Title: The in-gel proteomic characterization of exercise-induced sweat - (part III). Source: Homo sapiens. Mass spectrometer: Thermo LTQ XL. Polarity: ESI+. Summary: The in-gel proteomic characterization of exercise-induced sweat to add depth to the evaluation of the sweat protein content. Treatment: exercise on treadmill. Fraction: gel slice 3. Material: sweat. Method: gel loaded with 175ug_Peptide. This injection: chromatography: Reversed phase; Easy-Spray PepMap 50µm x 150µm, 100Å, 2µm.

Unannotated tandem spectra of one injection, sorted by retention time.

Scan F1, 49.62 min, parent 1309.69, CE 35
pk 710.49 10000; pk 1291.71 4392; pk 1292.78 4233; pk 1290.94 1820; pk 1139.68 1616; pk 1275.92 1261; pk 1274.59 1119; pk 1272.91 718; pk 1251.00 592; pk 1279.61 589; pk 675.63 564; pk 1187.05 558; pk 988.39 519; pk 676.64 455; pk 1052.51 453; pk 808.65 428; pk 692.87 410; pk 452.48 410; pk 1231.51 405; pk 597.47 398; pk 1196.34 391; pk 1121.64 390; pk 582.39 376; pk 1273.68 366; pk 1260.79 351; pk 825.61 329; pk 1122.92 328; pk 1165.72 324; pk 565.47 315; pk 1166.79 309; pk 1213.95 304; pk 1278.18 303

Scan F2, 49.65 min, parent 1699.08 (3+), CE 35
pk 1601.81 10000; pk 1974.96 1266; pk 1681.87 995; pk 1669.24 989; pk 1672.48 792; pk 1910.94 699; pk 1905.74 629; pk 1663.87 605; pk 1655.26 587; pk 1986.30 557; pk 1480.14 550; pk 1958.11 530; pk 1595.58 508; pk 1476.71 472; pk 1636.58 449; pk 1602.55 446; pk 1562.89 427; pk 1642.17 423; pk 1452.54 419; pk 1275.11 391; pk 1553.48 366; pk 1548.55 319; pk 1877.94 302

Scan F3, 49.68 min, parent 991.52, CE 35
pk 974.60 10000; pk 973.61 9683; pk 878.53 6943; pk 963.51 6455; pk 728.42 3909; pk 972.63 3843; pk 946.61 2805; pk 892.47 2515; pk 805.40 1691; pk 860.71 1688; pk 876.76 1564; pk 956.48 1448; pk 861.46 1366; pk 947.57 1354; pk 955.41 1219; pk 877.74 1194; pk 729.57 1169; pk 862.53 1125; pk 551.37 1115; pk 763.52 1067; pk 664.23 972; pk 761.40 953; pk 666.45 831; pk 777.69 782; pk 874.50 756; pk 779.57 744; pk 850.11 712; pk 854.68 651; pk 875.73 639; pk 843.36 617; pk 927.71 593; pk 944.83 581; pk 970.99 558; pk 746.49 535; pk 764.55 506; pk 858.95 491

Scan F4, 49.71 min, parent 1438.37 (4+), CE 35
pk 1293.08 10000; pk 1601.98 5986; pk 1365.80 5161; pk 1547.98 2108; pk 1256.57 1508; pk 1250.42 1279; pk 1201.79 984; pk 1553.41 947; pk 1252.56 706; pk 1499.27 603; pk 1698.64 471; pk 1329.49 471; pk 1723.45 413; pk 1724.12 355; pk 1354.93 344; pk 1420.83 327

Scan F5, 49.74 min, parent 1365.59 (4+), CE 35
pk 1293.02 10000; pk 1601.91 9146; pk 1547.85 3474; pk 1256.50 2125; pk 1553.17 1741; pk 1201.87 1642; pk 1499.27 841; pk 1252.29 728; pk 1347.34 703; pk 1480.09 695; pk 1250.27 673; pk 1602.81 608; pk 1426.28 581; pk 1250.95 565; pk 1723.77 464; pk 1329.17 415; pk 1269.86 401; pk 1548.50 399; pk 1161.48 386; pk 1215.95 380; pk 1294.03 361; pk 1302.31 323; pk 1493.51 302

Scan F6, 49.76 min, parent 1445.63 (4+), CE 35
pk 1299.94 10000; pk 1299.28 9502; pk 1372.65 7871; pk 1371.95 3938; pk 1602.00 3728; pk 1610.29 3687; pk 1292.87 3535; pk 1365.87 3188; pk 1611.22 3074; pk 1377.63 1809; pk 1556.61 1727; pk 1323.66 1709; pk 1269.29 1707; pk 1985.60 1499; pk 1252.32 1445; pk 1801.84 1344; pk 1784.19 1312; pk 1802.88 1295; pk 1426.92 1171; pk 1201.84 1167; pk 1134.05 1139; pk 1547.93 1132; pk 1327.48 1113; pk 1208.53 1088; pk 1708.08 1082; pk 1267.15 1036; pk 1248.78 974; pk 1263.41 969; pk 1371.20 897; pk 1256.17 895; pk 728.61 885; pk 1701.19 833; pk 1415.92 806; pk 1378.33 800; pk 1422.61 798; pk 1373.71 793

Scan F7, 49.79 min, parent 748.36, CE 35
pk 580.32 10000; pk 730.21 7817; pk 631.37 7134; pk 720.36 5786; pk 649.39 4268; pk 603.29 4219; pk 702.24 3105; pk 534.25 2734; pk 463.20 1283; pk 729.36 1281; pk 481.32 1095; pk 711.99 966; pk 606.34 812; pk 405.10 800; pk 562.43 781; pk 552.27 768; pk 619.13 760; pk 633.52 760; pk 613.20 726; pk 677.22 638; pk 727.87 549; pk 366.27 524; pk 688.75 490; pk 731.18 458; pk 348.29 444; pk 703.40 440; pk 601.48 426; pk 237.15 413; pk 535.25 402; pk 705.02 370; pk 561.71 369; pk 712.81 360; pk 336.06 354; pk 504.45 338; pk 634.20 332; pk 532.26 328

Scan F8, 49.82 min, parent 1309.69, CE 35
pk 710.42 10000; pk 1291.65 5361; pk 1292.72 4165; pk 1139.60 1564; pk 1121.63 1175; pk 1288.83 944; pk 1290.38 872; pk 1274.61 715; pk 808.43 702; pk 1272.20 688; pk 1195.52 650; pk 1273.84 645; pk 1278.85 634; pk 1279.74 602; pk 1200.09 576; pk 1196.65 560; pk 1287.47 555; pk 1268.45 528; pk 693.46 509; pk 1286.31 505; pk 783.27 475; pk 825.40 471; pk 1250.78 458; pk 1264.67 452; pk 1237.64 452; pk 1263.87 443; pk 675.49 442; pk 565.23 434; pk 1273.23 405; pk 452.27 401; pk 1244.52 394; pk 1230.97 393; pk 922.48 375; pk 676.48 359; pk 790.62 353; pk 858.77 351

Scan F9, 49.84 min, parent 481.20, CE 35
pk 463.13 10000; pk 237.08 8262; pk 209.20 2969; pk 348.18 1770; pk 462.27 1538; pk 252.05 1267; pk 464.25 1158; pk 164.14 994; pk 453.32 972; pk 437.11 908; pk 366.17 906; pk 344.10 822; pk 435.32 729; pk 460.93 729; pk 436.45 672; pk 452.60 664; pk 445.04 663; pk 382.10 622; pk 387.06 573; pk 421.12 472; pk 343.42 467; pk 480.87 464; pk 425.14 458; pk 392.82 456; pk 347.52 447; pk 407.15 437; pk 368.20 389; pk 422.29 357; pk 235.12 354; pk 434.49 348; pk 410.08 322; pk 383.05 322; pk 364.30 314; pk 366.89 310

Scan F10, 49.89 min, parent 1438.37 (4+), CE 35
pk 1293.05 10000; pk 1601.98 6992; pk 1365.74 6479; pk 1547.98 2095; pk 1256.51 2073; pk 1201.84 1261; pk 1698.91 1071; pk 1553.36 1068; pk 1723.75 829; pk 1250.34 633; pk 1329.15 506; pk 1252.36 431; pk 1294.09 375; pk 1420.52 341; pk 1644.88 323; pk 1354.74 312

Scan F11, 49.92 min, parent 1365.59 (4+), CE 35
pk 1293.09 10000; pk 1602.06 9966; pk 1548.05 4036; pk 1256.68 2054; pk 1553.54 1880; pk 1250.61 1495; pk 1499.50 1027; pk 1201.91 817; pk 1294.32 728; pk 1347.53 550; pk 1603.10 481; pk 1216.15 461; pk 1699.01 439; pk 1161.48 389; pk 1724.15 352; pk 1493.82 327

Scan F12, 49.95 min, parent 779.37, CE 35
pk 762.41 10000; pk 761.50 6958; pk 664.41 4961; pk 760.85 4573; pk 666.40 4285; pk 551.22 3997; pk 751.43 3782; pk 480.15 2307; pk 744.32 2091; pk 734.59 1951; pk 743.19 1851; pk 758.90 1304; pk 534.29 1295; pk 601.42 1238; pk 647.48 1169; pk 649.40 1074; pk 657.95 950; pk 648.41 931; pk 732.92 903; pk 514.35 860; pk 646.76 822; pk 609.26 780; pk 665.41 728; pk 636.41 701; pk 642.53 663; pk 552.29 635; pk 619.43 632; pk 690.45 586; pk 437.43 561; pk 533.39 559; pk 591.29 547; pk 696.34 493; pk 593.30 490; pk 436.67 481; pk 758.05 472; pk 707.46 455

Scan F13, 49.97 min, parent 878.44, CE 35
pk 861.47 10000; pk 860.56 7817; pk 850.53 4761; pk 765.54 4299; pk 859.68 3892; pk 833.52 1912; pk 843.32 1858; pk 763.71 1602; pk 551.23 1338; pk 779.45 1250; pk 764.76 1236; pk 761.28 1179; pk 664.40 1130; pk 849.79 1077; pk 831.62 771; pk 832.46 754; pk 650.36 723; pk 692.31 706; pk 842.36 668; pk 741.39 649; pk 834.50 645; pk 749.40 645; pk 857.76 615; pk 579.36 603; pk 747.39 576; pk 480.27 569; pk 748.36 558; pk 744.44 517; pk 762.52 484; pk 719.50 469; pk 651.43 455; pk 666.33 431; pk 746.37 426; pk 646.30 424; pk 841.69 424; pk 737.45 422

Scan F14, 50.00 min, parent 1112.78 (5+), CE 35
pk 1225.22 10000; pk 1253.29 6338; pk 1053.28 5835; pk 1196.34 5488; pk 1201.62 5020; pk 1437.99 4368; pk 1171.72 3931; pk 958.90 3340; pk 932.48 3298; pk 1281.92 3193; pk 1343.57 3186; pk 1045.87 2832; pk 1094.51 2708; pk 836.78 2561; pk 1202.48 2542; pk 1344.43 2457; pk 1334.80 2351; pk 1258.92 2347; pk 1049.72 2333; pk 1220.38 2275; pk 1197.36 2235; pk 953.10 2218; pk 1167.16 2209; pk 959.57 2086; pk 1090.76 2030; pk 1251.51 1921; pk 1332.14 1812; pk 664.47 1681; pk 950.96 1674; pk 1200.69 1674; pk 1438.85 1671; pk 1090.07 1665; pk 1224.38 1655; pk 1170.88 1632; pk 933.35 1569; pk 1078.85 1566

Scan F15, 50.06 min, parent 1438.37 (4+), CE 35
pk 1293.00 10000; pk 1602.00 8740; pk 1365.81 8105; pk 1256.58 3079; pk 1547.97 2710; pk 1553.22 1731; pk 1250.47 1281; pk 1698.89 1208; pk 1723.80 970; pk 1201.70 853; pk 1252.59 663; pk 1328.98 647; pk 1161.18 622; pk 1499.32 544; pk 1293.94 461; pk 1274.72 345; pk 1802.22 311; pk 1366.72 307

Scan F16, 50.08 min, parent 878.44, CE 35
pk 861.40 10000; pk 860.43 9893; pk 850.58 4966; pk 765.33 4941; pk 833.29 2095; pk 859.52 2092; pk 843.36 1975; pk 842.12 1514; pk 849.89 1486; pk 764.19 1420; pk 761.47 1357; pk 779.47 1191; pk 831.96 1161; pk 664.47 1093; pk 551.43 1013; pk 692.39 1007; pk 763.35 1007; pk 741.38 786; pk 747.37 773; pk 666.54 770; pk 748.38 753; pk 858.79 728; pk 650.34 709; pk 749.38 677; pk 651.33 571; pk 646.42 560; pk 480.22 489; pk 745.43 461; pk 633.63 434; pk 737.27 423; pk 733.39 409; pk 744.34 404; pk 791.90 404; pk 834.39 397; pk 579.27 394; pk 648.26 387

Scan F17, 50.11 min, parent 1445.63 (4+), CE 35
pk 1300.10 10000; pk 1373.17 7207; pk 1293.02 6030; pk 1602.17 5781; pk 1611.10 4888; pk 1611.80 3008; pk 1256.64 2125; pk 1557.17 2074; pk 1372.52 1709; pk 1336.46 1660; pk 1263.71 1560; pk 1553.52 1265; pk 1548.63 1262; pk 1802.39 1219; pk 1723.96 1203; pk 1269.83 1147; pk 1733.13 933; pk 1547.99 894; pk 1405.21 843; pk 1709.14 829; pk 1366.08 789; pk 1603.01 786; pk 1803.38 771; pk 1259.42 756; pk 1562.41 736; pk 1323.75 732; pk 1378.54 723; pk 1377.78 707; pk 1293.76 677; pk 1301.14 677; pk 1374.18 601; pk 1412.64 594; pk 1875.44 584; pk 1202.44 562; pk 1499.66 550; pk 1324.44 526

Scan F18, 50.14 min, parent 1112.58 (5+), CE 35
pk 1225.25 10000; pk 1171.63 6665; pk 1196.24 6069; pk 1282.15 5464; pk 1253.35 5430; pk 1052.97 5078; pk 958.90 4712; pk 1437.50 4102; pk 1201.83 3643; pk 1438.46 3276; pk 1343.42 3264; pk 1334.44 3218; pk 1094.68 3052; pk 932.61 2744; pk 1045.69 2712; pk 1344.20 2703; pk 951.37 2666; pk 1220.49 2385; pk 1067.98 2380; pk 953.51 2114; pk 1193.26 2108; pk 1197.34 2054; pk 1224.44 2054; pk 1049.46 2042; pk 1281.46 1970; pk 1266.19 1960; pk 1053.76 1946; pk 1046.74 1938; pk 1251.18 1929; pk 1167.40 1874; pk 836.72 1836; pk 1201.09 1833; pk 959.86 1791; pk 1258.72 1764; pk 1249.94 1713; pk 1202.75 1681

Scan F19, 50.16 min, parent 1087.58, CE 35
pk 728.44 10000; pk 481.20 2103; pk 727.39 1873; pk 840.52 1808; pk 1069.80 1642; pk 1068.93 1598; pk 710.59 1464; pk 1070.58 1240; pk 368.17 1056; pk 972.89 946; pk 941.48 915; pk 843.48 832; pk 1055.36 601; pk 1037.66 595; pk 1056.37 572; pk 1067.83 522; pk 924.49 489; pk 1042.72 483; pk 582.29 464; pk 1043.84 443; pk 464.43 434; pk 1005.73 413; pk 709.76 381; pk 453.07 373; pk 616.48 372; pk 564.36 353; pk 959.42 341; pk 971.41 331; pk 822.53 326; pk 1057.28 324; pk 560.45 313; pk 489.36 303; pk 825.43 303; pk 565.41 301

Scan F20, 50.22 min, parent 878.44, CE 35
pk 861.48 10000; pk 860.56 9155; pk 850.50 5068; pk 859.72 4917; pk 765.45 4797; pk 843.38 2076; pk 833.48 1941; pk 763.66 1884; pk 779.46 1775; pk 764.80 1610; pk 551.33 1475; pk 832.47 1242; pk 761.33 1228; pk 842.35 1099; pk 664.45 918; pk 666.15 866; pk 748.43 864; pk 831.41 850; pk 858.03 788; pk 650.39 745; pk 651.39 731; pk 841.62 723; pk 849.33 686; pk 747.48 660; pk 749.49 654; pk 692.43 635; pk 818.93 630; pk 579.15 615; pk 480.37 603; pk 762.28 548; pk 536.37 535; pk 741.56 518; pk 744.22 514; pk 647.54 466; pk 834.16 431; pk 816.38 423

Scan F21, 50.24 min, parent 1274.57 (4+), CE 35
pk 1201.79 10000; pk 1480.25 6655; pk 1426.24 2754; pk 1165.24 2642; pk 1161.22 1543; pk 1431.61 1268; pk 1250.18 804; pk 1250.91 702; pk 1069.94 613; pk 1256.83 445; pk 1238.06 440; pk 1124.74 424; pk 1601.88 408; pk 1553.13 392; pk 1377.77 365; pk 1110.57 355; pk 1480.90 340

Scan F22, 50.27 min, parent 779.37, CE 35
pk 761.21 10000; pk 762.30 8818; pk 664.47 4478; pk 666.40 4265; pk 751.46 3262; pk 551.29 2708; pk 480.24 2435; pk 744.41 2112; pk 743.08 1830; pk 734.20 1804; pk 437.18 1355; pk 647.33 1213; pk 601.47 1121; pk 758.94 1029; pk 733.01 864; pk 684.83 851; pk 649.29 844; pk 648.26 815; pk 665.67 786; pk 735.25 734; pk 534.25 729; pk 758.24 680; pk 619.52 671; pk 707.25 648; pk 646.32 647; pk 409.22 631; pk 719.83 618; pk 591.15 604; pk 514.36 560; pk 750.80 559; pk 658.02 539; pk 642.94 521; pk 630.67 496; pk 636.25 494; pk 631.54 475; pk 732.29 468

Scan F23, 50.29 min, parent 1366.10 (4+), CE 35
pk 1293.33 10000; pk 1602.56 5498; pk 1548.18 3989; pk 1601.86 3616; pk 1256.79 2452; pk 1553.46 1644; pk 1250.65 1515; pk 1201.89 1464; pk 1499.48 1247; pk 1252.73 894; pk 1292.66 803; pk 1554.16 559; pk 1216.46 393; pk 1318.48 381; pk 1329.80 353; pk 1549.13 327; pk 1699.33 314; pk 1161.43 304

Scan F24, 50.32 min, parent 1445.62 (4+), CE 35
pk 1299.75 10000; pk 1373.07 8540; pk 1611.27 8169; pk 1293.13 5239; pk 1372.31 4780; pk 1602.10 3953; pk 1300.52 2546; pk 1256.47 2474; pk 1553.68 2357; pk 1201.86 1864; pk 1413.81 1821; pk 1802.62 1738; pk 1733.01 1718; pk 1708.07 1670; pk 1263.06 1547; pk 1426.72 1406; pk 1645.00 1373; pk 1250.48 1260; pk 1427.50 1255; pk 1420.36 1175; pk 1269.32 1155; pk 1499.25 1132; pk 1361.89 1129; pk 1336.31 1096; pk 1579.58 1022; pk 1610.26 988; pk 1562.57 986; pk 1386.66 970; pk 1801.71 966; pk 1259.21 919; pk 1378.28 905; pk 1732.27 897; pk 1396.54 862; pk 1397.57 826; pk 1259.97 816; pk 1547.93 805

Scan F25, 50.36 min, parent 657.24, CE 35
pk 366.08 10000; pk 204.05 3958; pk 274.04 1704; pk 638.59 1611; pk 291.99 1422; pk 639.35 1365; pk 542.84 473; pk 620.51 420; pk 636.79 368; pk 562.85 358; pk 520.90 304

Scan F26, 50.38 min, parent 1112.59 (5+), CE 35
pk 1225.41 10000; pk 1197.01 6460; pk 1343.55 5801; pk 1171.30 5747; pk 1196.15 5713; pk 1053.23 5215; pk 1224.63 4990; pk 951.07 4631; pk 1201.27 3853; pk 1282.08 3821; pk 958.68 3748; pk 966.62 3718; pk 1438.03 3711; pk 1143.40 3611; pk 932.45 3501; pk 1253.51 3167; pk 1095.31 3110; pk 959.51 2986; pk 1202.02 2876; pk 1220.61 2871; pk 1045.57 2795; pk 1094.47 2705; pk 1172.06 2539; pk 1344.48 2347; pk 1332.41 2345; pk 1438.70 2336; pk 1202.99 2294; pk 1251.69 2231; pk 1075.63 2212; pk 1221.25 2134; pk 836.87 2107; pk 1258.05 2051; pk 952.81 1974; pk 779.11 1965; pk 1049.73 1936; pk 845.50 1884

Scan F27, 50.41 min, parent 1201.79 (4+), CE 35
pk 1480.33 10000; pk 1183.55 8477; pk 1134.38 5444; pk 1165.41 5366; pk 1184.74 4917; pk 1128.55 3752; pk 1174.07 2637; pk 1157.82 2629; pk 1377.67 2566; pk 1124.77 2374; pk 1141.55 2120; pk 1431.75 1766; pk 1166.60 1737; pk 1171.71 1575; pk 1185.87 1476; pk 1161.35 1426; pk 1426.17 1405; pk 1045.57 1396; pk 827.17 1355; pk 1129.35 1288; pk 1566.38 1216; pk 1824.05 1160; pk 1142.38 1157; pk 940.52 1155; pk 1426.84 1127; pk 1557.08 1100; pk 845.44 1046; pk 1009.71 1041; pk 1250.39 1028; pk 1622.36 952; pk 1372.46 938; pk 1093.64 912; pk 758.52 911; pk 1054.76 906; pk 1158.94 900; pk 1499.04 894

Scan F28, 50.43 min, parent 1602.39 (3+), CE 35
pk 1553.67 10000; pk 1802.21 5278; pk 1547.92 4302; pk 1875.06 3113; pk 1431.64 3032; pk 1875.83 2603; pk 1202.05 2117; pk 1701.26 2061; pk 1480.57 1873; pk 1499.51 1873; pk 1893.00 1863; pk 1377.81 1709; pk 1426.84 1523; pk 1793.70 1401; pk 1552.92 1349; pk 1425.69 1102; pk 1904.09 1020; pk 1803.02 912; pk 1323.55 903; pk 1504.69 870; pk 1857.91 865; pk 1270.18 840; pk 1434.28 809; pk 1473.95 798; pk 1555.40 798; pk 1554.59 746; pk 1584.71 712; pk 1317.88 592; pk 1173.59 578; pk 1977.15 572; pk 1578.06 554; pk 1693.15 544; pk 1498.87 533; pk 1542.92 522; pk 1800.56 462; pk 1952.53 449

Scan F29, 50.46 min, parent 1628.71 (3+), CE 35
pk 1531.31 10000; pk 1409.72 3625; pk 1574.98 3564; pk 1533.16 3074; pk 1797.06 2322; pk 1551.10 1884; pk 1589.61 1873; pk 1730.35 1830; pk 1830.33 1788; pk 1482.83 1703; pk 1483.84 1592; pk 1525.35 1577; pk 1824.49 1562; pk 1476.95 1482; pk 1458.93 1268; pk 1601.22 1251; pk 1213.57 1133; pk 1361.89 1110; pk 1139.56 1047; pk 942.97 1027; pk 735.21 986; pk 1769.46 948; pk 1717.19 936; pk 1596.33 926; pk 1611.76 898; pk 1745.88 825; pk 1332.79 819; pk 1491.68 802; pk 1347.80 780; pk 1883.54 745; pk 589.39 707; pk 1206.02 649; pk 1235.79 633; pk 1454.79 624; pk 1142.31 622; pk 1563.54 557

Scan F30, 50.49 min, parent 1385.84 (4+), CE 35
pk 1367.46 10000; pk 1724.46 4895; pk 1725.15 3901; pk 1530.44 2993; pk 1363.12 2939; pk 1354.46 2803; pk 1627.52 2478; pk 1549.33 2458; pk 1270.43 1998; pk 1326.43 1897; pk 1550.21 1841; pk 1299.95 1838; pk 1348.97 1808; pk 1255.96 1755; pk 1680.41 1631; pk 1293.90 1613; pk 1676.04 1547; pk 1142.41 1484; pk 1661.87 1456; pk 1779.07 1440; pk 1356.50 1393; pk 1573.54 1371; pk 1235.74 1348; pk 1346.95 1333; pk 1209.48 1227; pk 1566.84 1224; pk 1259.63 1180; pk 1329.29 1160; pk 1622.11 1158; pk 1129.23 1141; pk 1220.01 1101; pk 1358.37 1099; pk 1327.39 1091; pk 1249.66 1067; pk 1319.50 1044; pk 881.80 992

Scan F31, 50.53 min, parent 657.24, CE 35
pk 366.08 10000; pk 204.03 3049; pk 638.71 2295; pk 274.08 1785; pk 639.48 1589; pk 292.14 1017; pk 621.07 647; pk 637.02 412; pk 562.72 400; pk 520.80 392; pk 291.54 383; pk 613.19 367

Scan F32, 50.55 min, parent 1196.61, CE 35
pk 710.44 10000; pk 1178.56 7822; pk 1179.70 5449; pk 1161.12 1333; pk 1177.63 1259; pk 922.47 834; pk 1161.87 768; pk 580.41 668; pk 1052.76 598; pk 1160.16 534; pk 676.36 533; pk 1122.92 509; pk 1128.50 499; pk 825.37 482; pk 1107.17 446; pk 452.15 440; pk 1166.82 437; pk 1171.12 432; pk 875.50 425; pk 1149.65 406; pk 1144.14 382; pk 1004.55 378; pk 1129.43 366; pk 1150.65 364; pk 1183.75 344; pk 858.66 332; pk 1136.24 324; pk 1134.57 322; pk 1133.83 318; pk 840.75 307; pk 839.81 306

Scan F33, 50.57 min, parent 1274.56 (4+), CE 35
pk 1201.73 10000; pk 1480.24 5625; pk 1426.01 2184; pk 1165.29 2147; pk 1431.44 1917; pk 1250.64 1598; pk 1426.79 818; pk 1256.72 784; pk 1255.92 748; pk 1161.36 687; pk 1238.17 650; pk 1125.09 570; pk 1377.63 483; pk 1202.52 442; pk 1160.74 407; pk 1257.67 405; pk 1197.07 392; pk 1547.86 378; pk 1662.01 373; pk 1255.00 363; pk 1318.63 351; pk 1126.25 344; pk 1386.24 344; pk 1210.09 312

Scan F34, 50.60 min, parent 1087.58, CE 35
pk 728.51 10000; pk 727.84 3398; pk 1069.60 2546; pk 1068.92 2493; pk 840.41 1835; pk 481.20 1390; pk 710.13 927; pk 1070.55 921; pk 368.17 737; pk 1042.32 695; pk 843.63 673; pk 972.83 648; pk 710.86 627; pk 1040.63 619; pk 992.32 577; pk 1056.69 560; pk 1043.12 536; pk 599.29 533; pk 959.31 523; pk 1027.42 515; pk 1050.23 511; pk 941.31 501; pk 923.58 457; pk 950.81 418; pk 729.53 401; pk 1055.49 387; pk 1048.91 385; pk 822.28 376; pk 1028.03 375; pk 528.43 372; pk 1050.97 363; pk 453.35 363; pk 564.34 332; pk 1064.99 327; pk 582.31 318; pk 1014.37 303

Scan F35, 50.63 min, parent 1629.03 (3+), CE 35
pk 1531.42 10000; pk 1609.70 3022; pk 1482.89 2854; pk 1610.49 2230; pk 1532.63 2146; pk 1611.36 2145; pk 1915.09 1925; pk 1506.76 1707; pk 1107.22 1548; pk 1606.97 1500; pk 971.78 1497; pk 1028.64 1462; pk 1204.48 1454; pk 1445.83 1434; pk 1579.81 1411; pk 1766.82 1377; pk 1854.65 1323; pk 1254.73 1002; pk 1473.49 953; pk 1601.64 943; pk 1478.04 933; pk 1999.17 919; pk 1562.75 897; pk 1566.57 880; pk 1600.65 840; pk 461.69 800; pk 537.69 753; pk 769.90 731; pk 1952.16 682; pk 1597.80 670; pk 1066.47 635; pk 1513.57 623; pk 1693.09 607; pk 1449.56 603; pk 1696.22 570; pk 1599.18 558

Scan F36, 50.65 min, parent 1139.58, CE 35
pk 710.48 10000; pk 1121.64 4443; pk 1122.80 4128; pk 1120.72 4067; pk 1102.61 1592; pk 1105.66 1248; pk 1126.17 1131; pk 1076.05 962; pk 1047.83 883; pk 1030.67 881; pk 1085.38 878; pk 1095.62 843; pk 1104.65 788; pk 1059.20 768; pk 1092.92 765; pk 1084.30 760; pk 1112.97 759; pk 896.27 728; pk 1111.99 723; pk 1025.66 692; pk 932.51 668; pk 817.60 647; pk 1118.80 640; pk 1117.77 609; pk 1106.80 608; pk 1103.45 605; pk 785.59 603; pk 916.60 603; pk 1068.33 578; pk 960.49 567; pk 1024.98 562; pk 1094.76 551; pk 1101.67 548; pk 1067.37 544; pk 900.39 518; pk 980.68 518

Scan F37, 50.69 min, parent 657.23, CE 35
pk 366.05 10000; pk 204.02 3591; pk 639.00 2708; pk 274.16 1614; pk 292.00 1244; pk 621.33 572; pk 636.87 571; pk 640.23 493; pk 562.81 491; pk 638.16 468; pk 542.90 379

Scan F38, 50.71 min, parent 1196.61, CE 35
pk 710.42 10000; pk 1179.66 6421; pk 1178.65 6362; pk 1161.50 1885; pk 1177.81 1625; pk 1160.40 745; pk 1134.11 660; pk 1131.66 604; pk 1134.82 561; pk 1176.07 498; pk 1098.50 477; pk 1121.58 461; pk 1052.68 437; pk 452.43 432; pk 825.63 431; pk 711.29 405; pk 1165.30 370; pk 1166.78 370; pk 1128.82 369; pk 1157.30 352; pk 1129.66 349; pk 1148.32 346; pk 1175.17 342; pk 1022.66 332; pk 1152.63 328; pk 1137.09 327; pk 807.59 325; pk 693.19 315; pk 1151.57 313; pk 1086.11 313; pk 808.48 306; pk 1166.05 303

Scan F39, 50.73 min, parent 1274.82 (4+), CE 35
pk 1201.75 10000; pk 1480.26 4109; pk 1426.23 3433; pk 1165.12 2798; pk 1250.68 1973; pk 1431.67 1892; pk 1161.48 1665; pk 1124.58 1350; pk 1256.51 1246; pk 1377.80 1227; pk 1202.48 1013; pk 1601.92 966; pk 1165.80 960; pk 1223.43 833; pk 1323.52 809; pk 1116.58 729; pk 1166.85 596; pk 1110.59 537; pk 1255.58 536; pk 1444.76 500; pk 1070.07 499; pk 1757.84 494; pk 1211.64 474; pk 1257.51 435; pk 1583.66 432; pk 1227.51 386; pk 1160.69 383; pk 1192.51 374; pk 1091.71 370; pk 1214.56 359; pk 1408.46 345; pk 1195.95 307

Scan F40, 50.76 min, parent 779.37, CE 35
pk 761.29 10000; pk 762.41 5688; pk 664.41 3101; pk 551.26 2788; pk 666.30 2739; pk 760.40 2019; pk 742.93 1688; pk 480.22 1680; pk 744.21 1559; pk 751.54 1426; pk 750.83 1273; pk 734.55 1208; pk 534.28 997; pk 642.84 984; pk 732.75 977; pk 437.18 840; pk 665.17 836; pk 733.44 803; pk 514.51 724; pk 647.33 714; pk 735.38 712; pk 646.64 709; pk 714.95 677; pk 552.40 673; pk 601.38 648; pk 759.02 638; pk 758.05 634; pk 683.13 486; pk 631.39 483; pk 719.23 477; pk 252.00 473; pk 707.47 452; pk 609.15 451; pk 636.36 442; pk 715.98 440; pk 687.62 432
